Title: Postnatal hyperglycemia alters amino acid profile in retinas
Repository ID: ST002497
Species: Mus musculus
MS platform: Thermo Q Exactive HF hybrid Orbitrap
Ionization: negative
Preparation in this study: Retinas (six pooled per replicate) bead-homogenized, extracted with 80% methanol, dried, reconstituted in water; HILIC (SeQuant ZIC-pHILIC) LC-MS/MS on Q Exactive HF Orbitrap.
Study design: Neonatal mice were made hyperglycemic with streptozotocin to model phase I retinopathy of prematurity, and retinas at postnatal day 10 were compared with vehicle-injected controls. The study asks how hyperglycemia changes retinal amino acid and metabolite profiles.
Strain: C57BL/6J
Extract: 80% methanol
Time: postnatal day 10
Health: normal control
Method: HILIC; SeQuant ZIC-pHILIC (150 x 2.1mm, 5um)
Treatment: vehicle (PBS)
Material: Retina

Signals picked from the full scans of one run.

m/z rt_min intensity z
457.888 12.91 1.9e4 -
205.832 12.91 1.8e4 -
488.877 12.93 1.3e5 -
610.800 12.93 6.6e4 -
586.854 12.93 3.3e4 -
555.865 12.93 2.4e4 -
343.051 12.93 2.3e4 -
727.874 12.93 2.2e4 -
653.842 12.93 2.0e4 -
181.013 12.93 1.6e4 -
353.544 12.93 1.6e4 -
432.856 12.95 5.0e4 -
97.003 12.95 3.1e4 -
351.037 12.95 2.8e4 -
185.154 12.95 2.1e4 -
749.856 12.95 2.0e4 -
333.027 12.95 1.6e4 -
436.827 12.95 1.6e4 -
392.904 12.95 1.6e4 -
303.094 12.95 1.5e4 -
97.020 12.98 3.1e4 -
261.038 12.98 2.6e4 -
328.968 12.98 2.5e4 -
91.039 12.98 1.9e4 -
114.981 13.00 4.3e4 -
222.866 13.00 4.0e4 -
96.917 13.00 2.9e4 -
217.055 13.02 1.4e5 -
510.859 13.02 7.5e4 -
533.096 13.02 3.3e4 -
237.980 13.02 2.9e4 -
553.901 13.02 2.2e4 -
262.002 13.02 2.1e4 -
651.879 13.02 2.0e4 -
628.525 13.02 1.9e4 -
365.012 13.02 1.8e4 -
706.813 13.02 1.7e4 -
905.075 13.02 1.7e4 -
279.346 13.02 1.6e4 -
274.025 13.04 1.3e5 -
